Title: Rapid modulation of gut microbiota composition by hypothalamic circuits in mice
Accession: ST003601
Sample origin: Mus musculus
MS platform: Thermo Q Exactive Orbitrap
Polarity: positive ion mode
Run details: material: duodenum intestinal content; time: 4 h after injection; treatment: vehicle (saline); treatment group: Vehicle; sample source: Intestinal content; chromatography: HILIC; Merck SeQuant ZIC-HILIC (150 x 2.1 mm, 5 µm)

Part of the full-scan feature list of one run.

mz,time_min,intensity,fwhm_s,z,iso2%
327.1637,18.19,5.2e4,16,-,-
146.0600,18.19,3.4e4,202,-,-
138.0550,18.24,3.7e4,70,-,-
100.0757,18.29,1.9e6,48,-,-
218.1498,18.29,1.4e6,16,1,-
240.1315,18.29,1.9e5,13,-,-
110.0600,18.29,1.0e5,64,-,-
347.2032,18.29,6.3e4,16,-,-
156.0655,18.29,3.5e4,42,-,-
146.0965,18.29,3.5e4,45,-,-
74.0965,18.35,1.9e6,42,-,-
88.1120,18.35,3.8e5,721,-,-
289.1615,18.35,2.1e5,16,-,-
86.0236,18.35,4.0e4,105,-,-
81.0643,18.35,3.9e4,170,-,-
291.0325,18.35,3.5e4,29,-,-
572.2423,18.40,1.8e5,19,-,-
114.0989,18.40,1.2e5,54,-,-
363.1980,18.40,7.8e4,19,-,-
594.2234,18.40,3.8e4,13,-,-
173.0434,18.40,3.4e4,99,-,-
248.1602,18.45,1.4e6,16,1,-
270.1421,18.45,2.3e5,16,-,-
100.0393,18.45,3.5e4,96,-,-
161.1284,18.51,1.0e6,16,-,-
204.1342,18.51,5.9e5,13,-,-
83.0578,18.51,3.7e5,70,-,-
139.0978,18.51,2.5e5,22,-,-
122.0711,18.51,4.8e4,67,-,-
319.1722,18.56,8.6e4,13,-,-
158.0811,18.56,4.0e4,459,-,-
262.1507,18.61,1.1e6,16,1,-
197.0007,18.61,4.4e5,555,-,-
246.1559,18.61,3.4e5,16,-,-
258.1096,18.61,1.2e5,22,-,-
284.1326,18.61,1.1e5,13,-,-
180.9897,18.61,1.0e5,160,-,-
226.0120,18.61,9.9e4,61,-,-
638.5714,18.61,8.2e4,240,-,-
154.9901,18.61,6.0e4,48,-,-
144.9821,18.67,1.2e6,70,-,-
261.1555,18.67,2.0e5,16,-,-
114.0342,18.67,1.1e5,13,-,-
247.1010,18.67,4.9e4,99,-,-
150.1278,18.67,4.3e4,90,-,-
114.0764,18.67,3.5e4,67,-,-
206.1518,18.72,4.5e5,22,2,-
218.1498,18.72,3.6e5,16,-,-
318.1768,18.72,9.3e4,13,-,-
231.1701,18.72,5.6e4,93,-,-
297.1531,18.72,5.3e4,13,-,-
335.1924,18.72,4.7e4,19,-,-
560.8030,18.72,4.7e4,13,-,-
186.1237,18.72,4.6e4,122,-,-
214.1185,18.72,3.5e4,182,-,-
275.1710,18.77,1.8e5,13,-,-
76.0394,18.83,1.8e6,102,-,-
104.0706,18.83,1.6e6,86,-,-
150.0583,18.83,1.6e6,16,-,-
175.1440,18.83,1.0e5,19,-,-
629.2631,18.83,6.1e4,26,-,-
79.0431,18.83,4.4e4,19,-,-
136.0426,18.83,3.9e4,86,-,-
129.1046,18.83,3.9e4,48,-,-
384.2056,18.83,3.7e4,13,-,-
427.1933,18.88,1.2e5,22,-,-
449.1751,18.88,4.7e4,16,-,-
226.1548,18.88,4.2e4,176,-,-
234.1446,18.93,7.4e5,13,-,-
256.1264,18.93,1.4e5,13,-,-
114.0623,18.99,3.3e5,173,-,-
130.1338,18.99,1.2e5,13,-,-
348.3104,18.99,6.0e4,567,-,-
90.0943,18.99,4.3e4,19,-,-
88.0757,19.04,9.2e5,400,-,-
148.0797,19.04,4.1e4,90,-,-
138.0428,19.04,3.8e4,93,-,-
156.1495,19.09,1.3e5,16,-,-
74.0965,19.15,1.9e6,45,-,-
83.0400,19.15,1.5e5,70,-,-
114.0334,19.15,1.2e5,119,-,-
81.0426,19.15,8.2e4,96,-,-
227.9255,19.15,4.1e4,73,-,-
226.9360,19.15,3.8e4,141,-,-
79.9898,19.20,6.4e5,157,-,-
634.5402,19.20,1.3e5,510,-,-
395.7155,19.20,1.1e5,22,2,-
109.0761,19.20,1.1e5,16,-,-
110.0599,19.20,9.5e4,19,-,-
135.0028,19.20,7.0e4,93,-,-
178.1225,19.20,6.4e4,298,-,-
156.1131,19.20,5.0e4,48,-,-
137.1073,19.20,3.8e4,58,-,-
662.5709,19.25,6.2e4,500,1,-
114.0627,19.36,2.5e5,151,-,-
83.0811,19.36,1.2e5,29,-,-
144.1496,19.36,5.3e4,13,-,-
117.1385,19.36,4.5e4,26,-,-
115.0695,19.41,1.8e6,22,-,-
150.0583,19.41,1.1e6,48,-,-
